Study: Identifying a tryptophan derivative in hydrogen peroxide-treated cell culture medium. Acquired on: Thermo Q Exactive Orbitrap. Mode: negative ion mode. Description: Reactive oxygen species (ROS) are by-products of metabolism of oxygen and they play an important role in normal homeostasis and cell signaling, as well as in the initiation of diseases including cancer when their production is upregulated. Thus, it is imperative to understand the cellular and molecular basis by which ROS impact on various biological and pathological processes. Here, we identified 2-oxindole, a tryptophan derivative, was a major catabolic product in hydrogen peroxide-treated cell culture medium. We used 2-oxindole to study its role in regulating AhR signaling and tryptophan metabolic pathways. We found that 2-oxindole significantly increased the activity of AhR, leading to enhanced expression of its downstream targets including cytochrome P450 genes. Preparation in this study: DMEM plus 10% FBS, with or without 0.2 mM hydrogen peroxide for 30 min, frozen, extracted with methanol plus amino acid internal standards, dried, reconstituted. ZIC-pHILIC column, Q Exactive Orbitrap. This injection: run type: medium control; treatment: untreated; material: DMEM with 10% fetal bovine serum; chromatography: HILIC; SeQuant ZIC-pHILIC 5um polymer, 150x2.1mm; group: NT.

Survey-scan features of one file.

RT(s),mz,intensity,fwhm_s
468,130.0862,1.1e7,17
468,137.1034,2.0e6,17
468,131.0833,1.6e6,17
468,313.9311,2.6e5,32
479,146.0449,3.2e6,19
479,147.0420,7.3e5,19
481,154.0566,1.9e6,15
481,322.0091,2.5e5,16
485,203.0820,1.4e6,17
485,131.0353,3.0e5,19
496,126.9039,1.1e6,15
505,131.0352,2.4e5,8
508,100.9845,5.0e5,418
518,172.9571,3.0e6,115
518,154.9464,4.9e5,115
518,173.9567,2.7e5,113
519,76.9689,2.9e5,249
519,96.9763,2.3e5,150
525,106.0399,7.0e6,13
525,109.0396,8.3e5,9
525,132.0556,8.1e5,9
525,145.0510,6.2e5,9
525,131.0352,5.6e5,8
525,163.0616,5.1e5,9
525,91.0290,4.7e5,13
525,92.0243,3.8e5,18
525,133.0509,3.7e5,9
525,148.0507,3.6e5,8
525,136.0506,3.2e5,9
525,121.0509,3.2e5,9
525,122.0349,3.2e5,9
525,171.0668,2.6e5,8
525,186.0778,2.5e5,9
525,110.0349,2.5e5,9
525,159.0667,2.4e5,9
525,150.0663,2.4e5,8
525,130.0400,2.3e5,9
526,107.0352,2.7e6,13
526,120.0556,3.1e5,9
526,157.0511,2.7e5,9
532,116.0706,8.7e6,16
532,122.0844,1.4e6,16
532,117.0677,2.9e5,14
535,131.0353,2.7e5,12
548,115.0520,1.7e6,14
548,114.0549,1.7e6,14
548,120.0688,9.4e5,14
559,202.0479,7.0e5,22
560,181.0692,9.6e5,17
562,180.0658,1.1e7,17
562,190.0931,2.8e6,16
562,354.0320,1.1e6,16
562,383.1229,5.6e5,14
562,393.1503,2.5e5,16
565,196.0737,6.2e5,12
569,106.0399,7.0e6,26
569,163.0616,4.9e5,24
569,131.0353,4.3e5,24
569,133.0509,3.4e5,24
569,120.0556,2.7e5,26
569,171.0669,2.5e5,24
569,186.0778,2.5e5,24
569,159.0667,2.4e5,24
569,150.0663,2.3e5,24
570,283.0784,2.8e5,16
570,288.0492,2.5e5,26
579,135.0288,1.3e6,12
579,95.9791,3.3e5,254
582,109.0396,1.0e6,29
582,132.0557,7.6e5,32
582,145.0510,6.5e5,7
582,91.0290,4.8e5,58
582,131.0352,4.6e5,14
582,92.0243,4.4e5,33
582,136.0506,4.2e5,7
582,148.0507,3.7e5,7
582,121.0509,3.5e5,32
582,122.0349,3.4e5,33
582,82.0400,2.9e5,28
582,159.0667,2.4e5,7
582,157.0511,2.4e5,7
583,94.9795,6.5e6,283
585,245.0429,2.6e6,11
586,305.0450,2.7e5,34
592,164.0377,5.2e6,11
592,338.0042,9.3e5,11
592,211.0008,3.1e5,12
596,123.9010,3.2e5,29
598,90.9703,3.5e5,152
600,107.0352,2.6e6,16
600,131.0353,4.6e5,16
603,170.8324,4.0e6,13
603,172.8298,3.2e6,10
603,168.8354,2.5e6,13
603,167.8359,3.0e5,11
603,176.8253,2.8e5,10
604,169.8329,2.6e5,10
607,130.9562,4.3e5,14
608,208.9340,7.4e6,13
608,210.9310,3.0e6,13
608,209.9336,7.2e5,13
610,286.9120,1.6e6,13
610,280.1038,1.5e6,11
610,217.0480,1.3e6,11
610,330.9190,1.2e6,20
610,312.9085,7.6e5,22
610,288.9090,6.8e5,13
610,232.9244,5.9e5,16
610,336.8986,2.4e5,22
610,181.0710,2.2e5,13
611,130.8882,9.4e5,19
611,329.9227,2.5e5,20
613,94.9240,1.2e6,33
613,128.8911,8.1e5,19
614,92.9269,1.9e6,33
615,308.0989,6.6e5,13
617,146.8658,2.3e5,19
621,258.9210,3.2e5,22
623,198.9537,3.5e5,19
623,252.9414,2.6e5,17
626,96.9512,2.5e5,8
632,70.9449,2.8e6,18
632,195.9754,1.0e6,12
632,140.9748,8.3e5,17
632,142.9719,8.3e5,15
632,193.9784,7.1e5,14
632,87.9715,6.9e5,16
632,197.9725,4.8e5,11
632,89.9686,4.3e5,16
632,144.9689,2.3e5,17
634,195.0503,8.7e6,17
634,112.9845,2.3e6,20
634,72.9420,2.2e6,19
634,196.0538,5.1e5,17
634,74.9390,3.8e5,16
634,248.9792,2.6e5,11
635,347.0530,1.6e6,10
635,348.0501,1.1e6,10
635,346.0560,9.1e5,10
636,292.0723,1.7e7,11
636,242.0796,7.7e6,11
636,96.9515,2.9e5,16
636,96.9857,2.7e5,8
638,215.0322,2.7e7,14
638,96.9686,2.6e7,34
638,117.0182,9.9e5,16
638,549.1762,4.1e5,9
638,131.0339,3.3e5,19
638,129.0546,2.6e5,66
638,97.9720,2.5e5,34
640,89.0233,2.8e6,53
640,75.0076,1.5e6,36
640,308.1118,9.2e5,10
640,215.0096,6.7e5,23
640,154.0267,4.2e5,11
640,96.9860,3.1e5,16
640,128.0342,3.0e5,20
641,318.0959,7.2e6,12
641,256.0954,1.1e6,12
641,226.0482,2.3e5,13
643,118.0498,1.9e7,15
643,171.0055,4.0e6,12
643,170.8324,2.3e6,15
643,168.8354,1.4e6,15
643,197.0214,8.6e5,12
643,134.8639,4.0e5,22
643,194.0452,2.5e5,10
645,123.0603,8.6e5,14
645,132.8668,8.1e5,19
645,74.0236,6.0e5,13
645,174.8282,4.1e5,15
646,134.8936,2.6e5,8
648,130.0611,6.6e5,14
648,253.9146,6.3e5,9
648,251.9177,5.2e5,9
648,115.0390,4.1e5,72
649,298.1143,1.4e6,14
651,292.0163,2.4e5,9
654,88.0393,1.8e6,16
654,90.9702,4.0e5,40
654,95.9791,2.5e5,42
655,165.0184,8.9e6,13
655,121.0284,2.1e6,13
657,89.0363,1.8e6,11
657,172.9571,6.4e5,11
657,92.0464,2.9e5,11
658,154.0613,4.1e6,13
658,101.0233,3.2e5,20
660,163.0725,2.6e6,14
661,179.0554,5.7e5,14
661,242.0515,4.8e5,18
661,71.0127,4.1e5,17
661,113.0233,3.8e5,17
661,266.0882,3.3e5,9
664,189.0528,3.5e5,10
664,188.0557,3.1e5,8
665,232.0590,7.5e5,8
665,231.0619,7.1e5,10
665,123.9010,6.0e5,114
665,161.0446,5.3e5,13
